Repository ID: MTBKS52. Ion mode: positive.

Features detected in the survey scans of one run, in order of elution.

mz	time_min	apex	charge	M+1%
267.069	7.56	4.1e1	-	-
159.119	7.56	4.1e1	-	-
613.301	7.56	3.7e1	-	-
167.148	7.56	2.4e1	-	-
154.984	7.56	2.0e1	-	-
696.399	7.56	1.7e1	-	-
817.329	7.56	1.3e1	-	-
123.117	7.56	7.1e0	-	-
780.305	7.56	7.1e0	-	-
186.586	7.56	7.1e0	-	-
481.324	7.57	2.1e1	-	-
111.084	7.57	9.1e0	-	-
325.103	7.58	8.1e0	-	-
121.099	7.59	1.1e1	-	-
201.010	7.61	9.1e0	-	-
111.520	7.62	1.1e1	-	-
135.121	7.63	2.7e1	-	-
151.112	7.63	1.4e1	-	-
159.972	7.63	1.2e1	-	-
721.409	7.63	8.1e0	-	-
603.322	7.64	2.0e1	-	-
140.994	7.64	1.2e1	-	-
251.072	7.64	9.3e0	-	-
110.524	7.64	6.1e0	-	-
769.339	7.64	4.8e0	-	-
309.106	7.64	1.3e1	-	-
278.227	7.65	2.1e1	-	-
484.247	7.65	2.1e1	-	-
362.295	7.65	2.0e1	-	-
601.330	7.66	5.2e1	1	33
271.090	7.66	5.1e1	-	-
162.133	7.66	2.8e1	-	-
119.085	7.66	1.7e1	-	-
310.103	7.67	1.8e1	-	-
369.028	7.67	7.4e0	-	-
145.969	7.67	5.8e0	-	-
119.089	7.68	1.8e1	-	-
133.103	7.69	2.1e1	-	-
280.098	7.69	1.8e1	-	-
169.984	7.69	1.6e1	-	-
184.986	7.69	1.4e1	-	-
272.087	7.70	1.3e1	-	-
369.017	7.70	9.1e0	-	-
102.091	7.71	7.1e0	-	-
149.956	7.72	8.1e0	-	-
111.985	7.73	2.1e1	-	-
169.981	7.73	2.0e1	-	-
143.965	7.73	1.5e1	-	-
139.989	7.73	1.4e1	-	-
158.003	7.73	1.3e1	-	-
114.969	7.75	1.6e1	-	-
199.986	7.75	1.0e1	-	-
154.995	7.75	3.0e1	-	-
100.509	7.76	2.0e1	-	-
182.972	7.76	1.8e1	-	-
131.965	7.78	5.1e0	-	-
130.009	7.79	1.0e1	-	-
158.007	7.81	1.8e1	-	-
293.214	7.81	6.1e0	-	-
275.889	7.81	6.1e0	-	-
100.511	7.84	2.0e1	-	-
140.996	7.84	1.1e1	-	-
275.217	7.84	6.1e0	-	-
143.962	7.85	1.9e1	-	-
117.964	7.85	8.1e0	-	-
126.961	7.85	6.1e0	-	-
101.513	7.85	6.1e0	-	-
241.883	7.86	2.4e1	-	-
127.039	7.86	8.1e0	-	-
551.302	7.87	2.7e1	-	-
149.952	7.87	8.1e0	-	-
113.013	7.87	7.1e0	-	-
112.956	7.88	1.1e1	-	-
257.230	7.89	4.3e1	-	-
283.246	7.89	3.6e1	-	-
513.287	7.89	3.0e1	-	-
640.254	7.89	2.3e1	-	-
679.262	7.89	2.3e1	-	-
623.256	7.89	1.1e1	-	-
607.309	7.90	3.1e1	-	-
529.287	7.90	1.4e1	-	-
445.295	7.90	1.0e1	-	-
506.296	7.91	1.1e1	-	-
258.229	7.91	9.1e0	-	-
113.018	7.91	9.1e0	-	-
145.934	7.91	8.4e0	-	-
583.291	7.91	8.1e0	-	-
547.294	7.91	2.8e1	-	-
514.301	7.91	1.4e1	-	-
636.238	7.92	3.0e1	-	-
485.293	7.92	1.6e1	-	-
112.959	7.92	1.4e1	-	-
620.227	7.92	1.1e1	-	-
679.276	7.93	2.2e1	-	-
241.890	7.93	1.8e1	-	-
111.519	7.93	1.5e1	-	-
101.009	7.94	6.1e0	-	-
303.890	7.95	1.3e1	-	-
154.994	7.96	3.4e1	-	-
111.983	7.96	2.1e1	-	-
